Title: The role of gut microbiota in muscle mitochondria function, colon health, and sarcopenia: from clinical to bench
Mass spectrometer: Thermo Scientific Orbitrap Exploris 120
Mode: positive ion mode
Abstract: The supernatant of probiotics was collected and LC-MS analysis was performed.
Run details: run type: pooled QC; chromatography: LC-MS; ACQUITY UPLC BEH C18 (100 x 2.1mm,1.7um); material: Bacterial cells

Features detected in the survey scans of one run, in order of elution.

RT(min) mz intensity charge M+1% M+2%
2.25 185.1 1.6e6 - - -
2.25 901.9 1.4e6 - - -
2.25 245.2 1.3e6 - - -
2.25 453.3 1.1e6 - - -
2.25 312.2 8.6e5 - - -
2.25 431.3 8.6e5 - - -
2.25 336.2 8.5e5 - - -
2.25 752.5 6.8e5 - - -
2.27 229.2 2.7e6 - - -
2.27 300.1 1.5e6 - - -
2.27 913.9 1.1e6 - - -
2.27 642.4 8.1e5 - - -
2.27 742.5 7.5e5 - - -
2.27 211.1 5.2e5 - - -
2.27 252.1 5.1e5 - - -
2.28 72.3 6.2e6 - - -
2.28 308.2 5.0e6 - - -
2.28 901.2 4.8e6 - - -
2.28 900.6 4.8e6 1 45 -
2.28 513.3 4.6e6 1 24 -
2.28 123.1 3.7e6 - - -
2.28 360.2 3.0e6 - - -
2.28 354.2 2.6e6 - - -
2.28 619.9 2.3e6 - - -
2.28 891.4 2.3e6 - - -
2.28 484.3 1.8e6 - - -
2.28 862.2 1.4e6 - - -
2.28 1002.6 1.4e6 1 74 -
2.28 166.1 1.3e6 - - -
2.28 529.2 1.3e6 - - -
2.28 310.2 1.2e6 - - -
2.28 620.4 1.2e6 - - -
2.28 406.2 1.1e6 - - -
2.28 276.1 1.1e6 - - -
2.28 877.2 9.6e5 - - -
2.28 226.1 9.1e5 - - -
2.28 862.6 8.5e5 - - -
2.28 822.5 8.3e5 - - -
2.28 659.4 6.7e5 - - -
2.28 641.4 6.2e5 - - -
2.28 876.6 6.2e5 - - -
2.29 915.9 6.8e6 - - -
2.29 915.6 6.7e6 1 24 -
2.29 900.9 5.6e6 - - -
2.29 930.3 5.2e6 - - -
2.29 747.4 5.0e6 1 39 -
2.29 915.2 4.6e6 1 81 -
2.29 930.6 4.0e6 - - -
2.29 627.2 3.4e6 - - -
2.29 929.9 3.3e6 1 70 -
2.29 407.2 2.6e6 1 18 -
2.29 174.0 2.5e6 - - -
2.29 441.3 2.5e6 1 29 -
2.29 432.2 2.4e6 - - -
2.29 74.8 2.1e6 - - -
2.29 914.6 1.9e6 - - -
2.29 929.3 1.8e6 - - -
2.29 660.9 1.8e6 - - -
2.29 769.4 1.7e6 1 56 -
2.29 899.6 1.6e6 - - -
2.29 914.2 1.6e6 - - -
2.29 447.3 1.6e6 - - -
2.29 767.5 1.4e6 - - -
2.29 900.2 1.4e6 - - -
2.29 768.0 1.2e6 - - -
2.29 906.6 1.1e6 - - -
2.29 943.6 1.1e6 - - -
2.29 702.2 1.0e6 - - -
2.29 877.6 9.5e5 - - -
2.29 370.2 8.9e5 - - -
2.29 745.9 8.9e5 - - -
2.29 943.3 8.9e5 - - -
2.29 876.9 8.4e5 - - -
2.29 459.3 7.8e5 - - -
2.29 197.1 7.0e5 - - -
2.29 524.3 5.0e5 - - -
2.30 316.1 7.2e6 1 16 -
2.30 72.3 4.6e6 - - -
2.30 572.3 1.8e6 - - -
2.30 685.9 1.8e6 - - -
2.30 789.5 1.3e6 - - -
2.30 929.6 1.2e6 - - -
2.30 928.6 1.2e6 - - -
2.30 469.0 1.1e6 - - -
2.30 661.4 1.1e6 - - -
2.30 306.1 1.1e6 - - -
2.30 928.9 1.0e6 - - -
2.30 927.4 1.0e6 - - -
2.30 638.8 9.6e5 - - -
2.30 90.1 9.4e5 - - -
2.30 790.0 7.7e5 - - -
2.30 255.2 6.8e5 - - -
2.30 958.9 6.5e5 - - -
2.30 957.9 5.8e5 - - -
2.31 704.9 2.1e6 1 46 -
2.31 919.6 5.9e5 - - -
2.32 77.2 6.4e6 - - -
2.32 944.9 4.1e6 - - -
2.32 945.3 3.2e6 - - -
2.32 944.6 3.0e6 1 58 -
2.32 483.6 2.7e6 - - -
2.32 682.9 2.2e6 - - -
2.32 674.9 1.9e6 - - -
2.32 510.3 1.9e6 - - -
2.32 77.3 1.9e6 - - -
2.32 683.4 1.4e6 - - -
2.32 811.5 1.4e6 - - -
2.32 943.9 1.3e6 - - -
2.32 291.2 1.2e6 - - -
2.32 446.2 1.1e6 - - -
2.32 362.2 8.3e5 - - -
2.32 457.3 8.0e5 - - -
2.32 724.2 8.0e5 - - -
2.32 958.6 7.7e5 - - -
2.32 708.4 7.5e5 - - -
2.32 906.2 7.4e5 - - -
2.32 135.1 6.6e5 - - -
2.32 987.6 6.5e5 - - -
2.32 724.8 6.4e5 - - -
2.32 397.2 6.1e5 - - -
2.32 920.6 5.9e5 - - -
2.32 532.3 5.3e5 - - -
2.33 79.6 6.1e6 - - -
2.33 433.2 6.0e6 1 22 -
2.33 959.6 3.3e6 - - -
2.33 959.3 3.0e6 1 62 -
2.33 726.9 2.4e6 1 35 -
2.33 959.9 2.3e6 - - -
2.33 927.4 2.1e6 1 58 -
2.33 79.7 1.7e6 - - -
2.33 974.3 1.7e6 - - -
2.33 973.9 1.6e6 - - -
2.33 455.2 1.4e6 - - -
2.33 833.5 1.3e6 - - -
2.33 98.8 1.3e6 - - -
2.33 707.9 1.2e6 - - -
2.33 958.3 1.0e6 - - -
2.33 973.3 7.6e5 - - -
2.33 101.3 6.9e5 - - -
2.33 99.0 5.7e5 - - -
2.34 484.0 2.2e6 - - -
2.34 109.1 1.2e6 - - -
2.34 365.2 8.9e5 - - -
2.34 352.2 8.5e5 - - -
2.34 735.0 7.3e5 - - -
2.35 729.9 7.7e5 - - -
2.35 401.3 6.3e5 - - -
2.35 746.5 5.6e5 - - -
2.37 498.3 7.2e6 1 11 -
2.37 530.3 2.6e6 1 25 -
2.37 560.3 8.5e5 - - -
2.37 746.3 8.2e5 - - -
2.37 1004.0 6.7e5 - - -
2.38 498.6 5.0e6 - - -
2.38 86.1 4.0e6 - - -
2.38 658.3 1.0e6 - - -
2.38 477.3 8.4e5 - - -
2.39 261.1 3.4e6 - - -
2.39 251.1 2.2e6 - - -
2.39 768.2 1.2e6 - - -
2.39 120.1 1.1e6 - - -
2.39 988.6 9.1e5 - - -
2.39 771.9 8.8e5 - - -
2.39 774.0 5.8e5 - - -
2.40 244.1 5.2e6 - - -
2.40 112.1 3.6e6 - - -
2.40 314.2 3.2e6 - - -
2.40 499.0 2.4e6 - - -
2.41 506.2 3.8e6 - - -
2.41 253.1 3.5e6 - - -
2.41 792.9 1.6e6 - - -
2.41 84.6 1.5e6 - - -
2.41 564.3 1.4e6 - - -
2.41 82.2 1.3e6 - - -
2.41 705.4 1.3e6 - - -
2.41 266.1 1.2e6 - - -
2.41 682.9 9.5e5 - - -
2.41 340.2 8.3e5 - - -
2.42 318.2 5.4e6 1 14 -
2.42 302.2 5.4e6 - - -
2.42 84.5 4.4e6 - - -
2.42 82.1 4.4e6 - - -
2.42 513.7 4.3e6 - - -
2.42 86.9 4.1e6 - - -
2.42 89.4 3.2e6 - - -
2.42 748.9 2.5e6 1 35 -
2.42 770.9 2.1e6 - - -
2.42 793.4 2.0e6 - - -
2.42 814.9 1.8e6 - - -
2.42 87.1 1.5e6 - - -
2.42 718.9 1.4e6 - - -
2.42 815.5 1.4e6 - - -
2.42 310.2 1.3e6 - - -
2.42 749.4 1.3e6 1 47 -
2.42 741.4 1.3e6 - - -
2.42 421.2 8.8e5 - - -
2.42 537.0 8.3e5 - - -
2.42 195.1 7.8e5 - - -
2.42 537.3 4.7e5 - - -
2.43 109.1 4.3e6 - - -
